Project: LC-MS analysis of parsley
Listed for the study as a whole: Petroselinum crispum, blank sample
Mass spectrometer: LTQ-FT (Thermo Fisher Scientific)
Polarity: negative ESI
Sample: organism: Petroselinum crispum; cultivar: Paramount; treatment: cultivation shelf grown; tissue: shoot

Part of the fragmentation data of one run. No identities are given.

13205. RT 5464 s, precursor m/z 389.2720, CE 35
strong (>30%): 371.323
medium (5-30%): 372.324 373.375

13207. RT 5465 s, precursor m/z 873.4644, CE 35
strong (>30%): 275.334 703.415 757.592 829.757
medium (5-30%): 277.312 399.228 541.754 597.363 611.406 612.595 705.521 709.905 828.552 855.691

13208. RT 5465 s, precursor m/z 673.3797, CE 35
strong (>30%): 627.099
medium (5-30%): 275.287 277.231 359.352 515.596 531.507 560.465 570.835 581.162 629.384 637.217 655.604
weak (<5%): 251.220 628.001

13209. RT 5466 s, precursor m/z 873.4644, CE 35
strong (>30%): 275.239 275.964 703.365 704.421 855.543
medium (5-30%): 537.585 597.250 598.786 615.270 669.557 681.194 778.814 789.945 837.729

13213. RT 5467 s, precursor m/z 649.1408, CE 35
strong (>30%): 605.248
medium (5-30%): 352.077 565.270 573.423
weak (<5%): 448.370 602.635 603.328 614.717 631.646

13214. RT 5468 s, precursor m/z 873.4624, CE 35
strong (>30%): 275.261 703.457
medium (5-30%): 271.267 277.173 311.078 379.284 526.382 597.343 611.331 659.175 731.281 854.407 855.366 856.165

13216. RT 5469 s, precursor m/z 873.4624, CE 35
strong (>30%): 275.188 597.874 703.323 704.382 742.182
medium (5-30%): 257.140 274.141 435.445 538.388 543.473 597.264 817.341 834.007 855.399

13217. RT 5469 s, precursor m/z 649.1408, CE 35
strong (>30%): 606.334
medium (5-30%): 256.295 297.364 337.207 381.245 437.384 505.260 511.486 587.458 605.571 612.221 613.722 622.463 631.612

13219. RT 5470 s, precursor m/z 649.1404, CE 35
strong (>30%): 605.308
medium (5-30%): 631.198
weak (<5%): 258.103 621.550

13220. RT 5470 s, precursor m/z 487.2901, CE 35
strong (>30%): 425.501
medium (5-30%): 407.328 422.683 427.154 440.760 441.378 468.223 469.055 470.199 471.389
weak (<5%): 293.321 318.083 443.895 451.362

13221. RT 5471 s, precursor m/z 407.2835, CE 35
strong (>30%): 389.365
medium (5-30%): 343.347

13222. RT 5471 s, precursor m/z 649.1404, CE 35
strong (>30%): 606.284 631.550
medium (5-30%): 301.985 343.345 359.162 363.390 535.615 550.656 571.644 574.268 600.546 603.507 624.089 632.938

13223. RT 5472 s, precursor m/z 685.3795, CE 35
strong (>30%): 277.167 278.201 391.371 512.976 514.153 515.168 623.232 640.373 641.367 643.363
medium (5-30%): 253.272 255.207 560.235 669.591

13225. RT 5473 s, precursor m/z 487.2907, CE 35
strong (>30%): 425.476
medium (5-30%): 330.346 357.390 407.195 409.832 415.501 441.134 443.394 468.674 469.442 470.552 471.787
weak (<5%): 250.870 451.082

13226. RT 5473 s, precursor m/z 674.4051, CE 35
strong (>30%): 215.130 279.348 476.365
medium (5-30%): 628.441 630.904 638.458
weak (<5%): 412.201 595.086 632.168 656.930

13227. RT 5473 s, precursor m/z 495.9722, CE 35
strong (>30%): 432.107
medium (5-30%): 255.281 256.278 431.153
weak (<5%): 477.425

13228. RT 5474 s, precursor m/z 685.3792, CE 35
strong (>30%): 249.139 277.180 513.101 514.036 515.278 623.388 626.482 641.195 642.127 668.715 669.740
medium (5-30%): 329.279 331.005 559.246

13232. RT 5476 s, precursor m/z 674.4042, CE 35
strong (>30%): 215.189 476.377
medium (5-30%): 627.960
weak (<5%): 345.374 410.308 630.758

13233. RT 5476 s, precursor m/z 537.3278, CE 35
strong (>30%): 491.126
medium (5-30%): 253.020 255.316 469.262 499.983 501.213 517.015 519.773 520.632
weak (<5%): 317.373 461.310 475.563 492.799 498.954

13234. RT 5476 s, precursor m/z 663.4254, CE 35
strong (>30%): 541.370 559.242 617.276
medium (5-30%): 277.140 437.297 445.498 483.408 523.439 595.417 603.406 618.533 627.337 631.080 644.752

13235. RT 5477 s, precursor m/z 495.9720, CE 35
strong (>30%): 432.042
medium (5-30%): 431.006

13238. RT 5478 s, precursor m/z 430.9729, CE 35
strong (>30%): 169.053 281.069
medium (5-30%): 230.951 413.202
weak (<5%): 145.104 384.437 385.322 412.281

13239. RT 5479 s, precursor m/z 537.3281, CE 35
strong (>30%): 491.228
medium (5-30%): 255.291 519.418
weak (<5%): 465.107 467.239

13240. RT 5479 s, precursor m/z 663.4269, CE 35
strong (>30%): 541.339 559.294 617.496
medium (5-30%): 268.857 277.288 349.371 483.562 501.372 523.528 547.434 599.025 616.791 627.425 645.525

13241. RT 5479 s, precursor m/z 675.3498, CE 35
strong (>30%): 215.215 279.295 476.466
medium (5-30%): 216.163 280.198 477.426
weak (<5%): 412.215 483.553 629.456 633.493 657.015 658.833

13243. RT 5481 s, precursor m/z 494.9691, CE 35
strong (>30%): 431.047
medium (5-30%): 255.249

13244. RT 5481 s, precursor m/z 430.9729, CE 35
strong (>30%): 168.879 281.002
medium (5-30%): 230.965 269.137 385.390 411.119 413.969
weak (<5%): 384.112 386.398

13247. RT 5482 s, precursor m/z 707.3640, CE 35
strong (>30%): 660.643 661.374 689.292
medium (5-30%): 277.286 401.302 447.361 565.899 603.637 615.150 639.525 646.047 668.942 670.344 675.607

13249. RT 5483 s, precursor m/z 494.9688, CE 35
strong (>30%): 431.056
medium (5-30%): 255.258

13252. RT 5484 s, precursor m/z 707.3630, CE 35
strong (>30%): 661.264 689.678
medium (5-30%): 295.085 314.038 357.384 553.306 642.746 663.478 669.190 686.761
weak (<5%): 401.442 501.446 551.542 645.422

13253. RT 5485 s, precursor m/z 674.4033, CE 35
strong (>30%): 215.084 279.282 476.452
medium (5-30%): 216.121 394.328 477.364 629.371 657.101
weak (<5%): 552.509 583.626 591.172 612.444 628.606 638.735

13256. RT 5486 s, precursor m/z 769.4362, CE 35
strong (>30%): 460.319 532.553 575.234 613.709 688.286 705.009 723.706 725.397 750.675 754.950
medium (5-30%): 535.404 637.102 707.673 742.612

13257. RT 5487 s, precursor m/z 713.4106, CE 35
strong (>30%): 513.235 666.596 695.395
medium (5-30%): 297.159 299.211 430.465 445.396 486.978 645.207 652.304 667.380 669.616 697.369 698.721

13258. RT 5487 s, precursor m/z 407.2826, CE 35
strong (>30%): 389.345
medium (5-30%): 343.280

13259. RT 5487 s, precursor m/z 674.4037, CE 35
strong (>30%): 215.142 216.081 279.339 280.292
medium (5-30%): 394.430 458.141 476.475 477.540 515.352 601.324 629.107 629.826 657.481
weak (<5%): 412.260

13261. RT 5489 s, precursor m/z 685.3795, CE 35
strong (>30%): 277.320 513.151 621.060
medium (5-30%): 253.149 639.141
weak (<5%): 638.170 667.498

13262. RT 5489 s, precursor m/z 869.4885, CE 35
strong (>30%): 277.327 379.237 397.056 591.222 592.235 609.321 657.287 675.143
medium (5-30%): 287.020 610.329 658.563 676.269 824.524 861.659

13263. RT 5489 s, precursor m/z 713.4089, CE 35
strong (>30%): 277.136 459.210 513.136 666.732 667.404
medium (5-30%): 388.436 418.826 431.114 447.318 460.248 533.060 656.355 668.917 681.751

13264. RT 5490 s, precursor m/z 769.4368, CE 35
strong (>30%): 343.669 587.481 652.402 705.616 723.466 724.934 726.699
medium (5-30%): 293.353 443.444 455.285 459.215 593.468 653.373 721.600

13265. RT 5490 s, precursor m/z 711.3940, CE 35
strong (>30%): 665.314
medium (5-30%): 249.289 279.312
weak (<5%): 281.251 673.046 692.853

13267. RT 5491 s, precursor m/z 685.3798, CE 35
strong (>30%): 277.188 513.184 621.235
medium (5-30%): 277.966 639.022 667.116 670.637
weak (<5%): 253.162

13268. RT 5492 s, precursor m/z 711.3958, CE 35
strong (>30%): 665.309
medium (5-30%): 249.311 433.263 445.342 667.014
weak (<5%): 234.169 281.725 665.935

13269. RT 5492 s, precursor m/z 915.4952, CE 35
strong (>30%): 481.185 617.296 622.010 856.077 899.585 901.424
medium (5-30%): 513.421 579.789 591.111 787.296 831.599 862.092 873.352 897.314

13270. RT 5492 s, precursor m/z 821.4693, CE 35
strong (>30%): 774.463 785.302 802.716 803.520
medium (5-30%): 254.024 528.275 591.130 609.521 679.795 733.622 747.716 775.382 777.444 783.617

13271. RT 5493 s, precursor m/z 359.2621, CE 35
strong (>30%): 341.294

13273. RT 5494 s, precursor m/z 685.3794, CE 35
strong (>30%): 277.305 278.302 514.372 621.846 622.550 640.276
medium (5-30%): 361.038 450.475 459.451 513.218 590.795 604.830 639.394 671.372

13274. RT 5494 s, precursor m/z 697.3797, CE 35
strong (>30%): 277.311 651.182
medium (5-30%): 253.112 357.397 361.167 393.430 409.251 513.095 547.059 579.578 614.755 633.362 679.416 680.440

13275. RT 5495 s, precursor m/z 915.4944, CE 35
strong (>30%): 611.373 886.662 899.483
medium (5-30%): 335.397 361.712 519.391 686.081 831.576 849.190 855.766 871.065 871.688 873.795 903.686

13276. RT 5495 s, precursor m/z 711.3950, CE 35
strong (>30%): 666.298
medium (5-30%): 249.169 648.274 665.166 693.949 696.013
weak (<5%): 250.141 457.454 467.286 599.790 628.575 694.664

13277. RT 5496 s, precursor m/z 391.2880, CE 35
strong (>30%): 345.300 373.334
medium (5-30%): 327.351 337.308 344.654
weak (<5%): 276.160 346.969

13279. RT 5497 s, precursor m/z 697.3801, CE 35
strong (>30%): 277.282 513.155 651.172
medium (5-30%): 253.308 409.160 614.472 633.158 635.100 679.473
weak (<5%): 235.045 394.956 578.579 579.555 650.137

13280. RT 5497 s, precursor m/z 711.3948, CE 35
strong (>30%): 665.315 666.354
medium (5-30%): 249.161 434.296 662.357 693.526
weak (<5%): 343.757 388.367 415.398 459.156 677.770

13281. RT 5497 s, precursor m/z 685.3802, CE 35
strong (>30%): 277.292 514.192 622.056 626.418
medium (5-30%): 326.347 362.248 394.146 583.949 625.278 630.271 640.682 668.460 669.101 671.146

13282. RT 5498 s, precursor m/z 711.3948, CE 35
strong (>30%): 513.216 666.299 667.302
medium (5-30%): 277.179 337.296 369.373 407.134 459.478 603.633 647.153 650.343 669.292 695.492 696.438

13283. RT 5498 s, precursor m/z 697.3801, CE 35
strong (>30%): 278.197 513.140 514.093 579.780 651.672 652.370
medium (5-30%): 254.128 376.353 418.380 440.301 490.195 523.476 557.461 624.232

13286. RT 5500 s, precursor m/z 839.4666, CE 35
strong (>30%): 295.139 585.527 635.354 663.510 708.317 716.890 781.247 792.803 793.837 795.539 804.114 815.856
medium (5-30%): 775.270 820.801

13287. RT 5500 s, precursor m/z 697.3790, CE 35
strong (>30%): 277.292 278.246 514.236
medium (5-30%): 273.231 375.019 409.228 441.522 513.331 580.511 593.363 651.364 652.176 666.594 680.283

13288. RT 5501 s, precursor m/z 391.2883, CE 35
strong (>30%): 345.214 373.357
medium (5-30%): 276.262 327.350
weak (<5%): 347.230

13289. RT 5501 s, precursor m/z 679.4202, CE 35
strong (>30%): 633.419 635.272
medium (5-30%): 384.071 393.460 431.349 467.121 509.223 531.213 569.405 575.242 615.391 617.681 634.103 661.258

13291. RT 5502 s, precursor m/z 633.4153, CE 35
strong (>30%): 461.429 557.457 615.304
medium (5-30%): 443.227 463.553 539.552 587.263 597.148 616.251
weak (<5%): 255.077 445.459 464.864 575.096 585.102

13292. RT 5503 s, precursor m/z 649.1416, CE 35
strong (>30%): 605.252
medium (5-30%): 279.306 504.255 587.125 631.105
weak (<5%): 235.170 353.299 371.164 394.338 527.298 528.937 602.484 613.785 630.299

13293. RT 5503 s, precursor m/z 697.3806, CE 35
strong (>30%): 249.252 553.527
medium (5-30%): 277.263 278.334 298.291 409.365 445.235 514.074 539.512 653.059 655.532 680.737 681.610
weak (<5%): 204.148

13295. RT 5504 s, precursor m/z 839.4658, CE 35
strong (>30%): 509.209 611.884 631.088 767.328 792.987 821.287
medium (5-30%): 435.169 582.519 605.763 697.381 703.446 775.467 789.859 793.672

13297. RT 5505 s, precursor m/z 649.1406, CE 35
strong (>30%): 605.350
medium (5-30%): 621.702 631.168
weak (<5%): 320.289 333.139 371.065 503.233 562.435 613.523

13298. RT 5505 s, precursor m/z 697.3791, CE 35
strong (>30%): 553.584
medium (5-30%): 249.092 254.265 277.306 278.082 291.314 405.023 535.523 639.401 652.789 662.987 681.211 681.857 684.717

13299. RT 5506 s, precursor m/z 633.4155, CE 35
strong (>30%): 461.410 557.482 615.385 616.324
medium (5-30%): 443.393 445.503 463.502 539.438 575.441 602.670
weak (<5%): 403.491 499.395 597.539 603.646

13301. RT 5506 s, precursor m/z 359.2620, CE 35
strong (>30%): 341.290
weak (<5%): 343.310

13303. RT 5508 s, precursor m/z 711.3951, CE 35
strong (>30%): 666.236 667.305
medium (5-30%): 434.395 459.407 513.132 695.411
weak (<5%): 250.305 277.275 388.883 430.937 453.371

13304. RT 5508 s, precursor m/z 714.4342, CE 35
strong (>30%): 668.188
medium (5-30%): 311.023 350.351 357.328 431.443 447.523 469.250 498.340 575.591 650.433 666.851 678.322 695.916 697.109

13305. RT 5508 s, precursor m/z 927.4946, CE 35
strong (>30%): 863.062
medium (5-30%): 563.231 717.613 759.557 779.848 820.608 828.484 852.695 881.399
weak (<5%): 473.694 577.297 692.448 865.483 908.801

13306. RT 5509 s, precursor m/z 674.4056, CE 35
strong (>30%): 215.207 279.218 476.338
medium (5-30%): 295.066 345.311 545.480 593.580 609.820 612.453 627.235 628.342 630.585 655.418 656.338

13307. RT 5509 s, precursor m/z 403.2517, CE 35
strong (>30%): 339.083 356.876 384.900 387.419
medium (5-30%): 150.993 153.009 241.128 317.161 341.315 358.199 359.430 361.146 365.340 371.289

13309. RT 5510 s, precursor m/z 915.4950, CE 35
strong (>30%): 275.221 558.654 591.229 623.348 679.238 843.329 867.466 869.607 896.635 897.521 898.335
medium (5-30%): 545.548 801.282 861.795

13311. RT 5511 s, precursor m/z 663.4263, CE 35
strong (>30%): 483.743 617.224
medium (5-30%): 298.845 332.351 333.333 369.136 407.217 523.239 579.465 581.462 626.631 627.293 635.268 645.299

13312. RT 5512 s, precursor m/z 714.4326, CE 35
strong (>30%): 513.861 632.634 667.889 671.227 695.922
medium (5-30%): 459.151 498.472 516.334 662.729 668.503 670.308 677.378 678.643 696.834

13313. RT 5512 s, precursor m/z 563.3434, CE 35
strong (>30%): 269.051
medium (5-30%): 270.193 281.264 431.294 517.209
weak (<5%): 311.075 432.224

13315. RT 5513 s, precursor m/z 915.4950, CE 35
strong (>30%): 553.823 869.262 877.909 893.072 896.754
medium (5-30%): 341.109 576.361 598.816 605.353 775.038 788.256 798.896 805.488 871.689

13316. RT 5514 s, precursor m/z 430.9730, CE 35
strong (>30%): 169.043 281.055 412.716 413.491
medium (5-30%): 144.974 269.107 340.292 341.335 358.330 384.228 385.243 389.313 411.245 415.257

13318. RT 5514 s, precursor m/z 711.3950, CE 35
strong (>30%): 666.321 667.249
medium (5-30%): 333.209 349.253 389.211 407.465 513.180 573.455 650.381 668.084 668.756 677.408 680.323 695.925

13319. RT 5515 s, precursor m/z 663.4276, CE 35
strong (>30%): 356.389 483.214 515.627 523.505 541.204 547.295 549.394 559.453 599.442 600.980 617.255 626.771
medium (5-30%): 466.246 643.234

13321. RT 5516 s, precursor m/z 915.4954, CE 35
strong (>30%): 563.315 563.934 593.332 637.451 827.603 870.050 880.466 898.089 899.117 901.658
medium (5-30%): 630.657 645.911 787.364 843.292

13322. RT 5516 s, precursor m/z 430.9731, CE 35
strong (>30%): 168.926 281.063
medium (5-30%): 144.951 231.074 269.170 339.143 341.351 371.071 385.058 411.113 412.717 413.347 414.133 415.373

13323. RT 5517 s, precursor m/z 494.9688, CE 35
strong (>30%): 431.099
weak (<5%): 476.504

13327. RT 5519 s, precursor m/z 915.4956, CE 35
strong (>30%): 633.794 734.447 810.578 811.705 848.660 872.321
medium (5-30%): 606.807 640.357 729.636 778.560 807.854 873.929 897.816

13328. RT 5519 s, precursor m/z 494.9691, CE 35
strong (>30%): 431.085
weak (<5%): 458.289 477.418

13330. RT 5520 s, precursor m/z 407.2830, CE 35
strong (>30%): 389.380
medium (5-30%): 343.388

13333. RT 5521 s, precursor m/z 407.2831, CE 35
strong (>30%): 389.367
medium (5-30%): 343.418

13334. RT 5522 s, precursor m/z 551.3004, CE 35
strong (>30%): 431.291
medium (5-30%): 162.975 413.501 533.030 533.976
weak (<5%): 285.323 405.249 416.007 505.188 509.254

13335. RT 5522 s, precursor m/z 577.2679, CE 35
strong (>30%): 225.027 299.165
medium (5-30%): 183.078 243.022 277.276 300.218 317.045 321.277 498.706 518.810 521.834 535.636 558.721 559.498

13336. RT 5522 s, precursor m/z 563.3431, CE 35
strong (>30%): 269.114 517.169
medium (5-30%): 269.918 431.188 545.236
weak (<5%): 253.139 391.302 519.766

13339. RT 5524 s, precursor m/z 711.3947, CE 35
strong (>30%): 665.333
medium (5-30%): 433.242 693.366
weak (<5%): 307.350 387.476 483.452 657.508 694.570
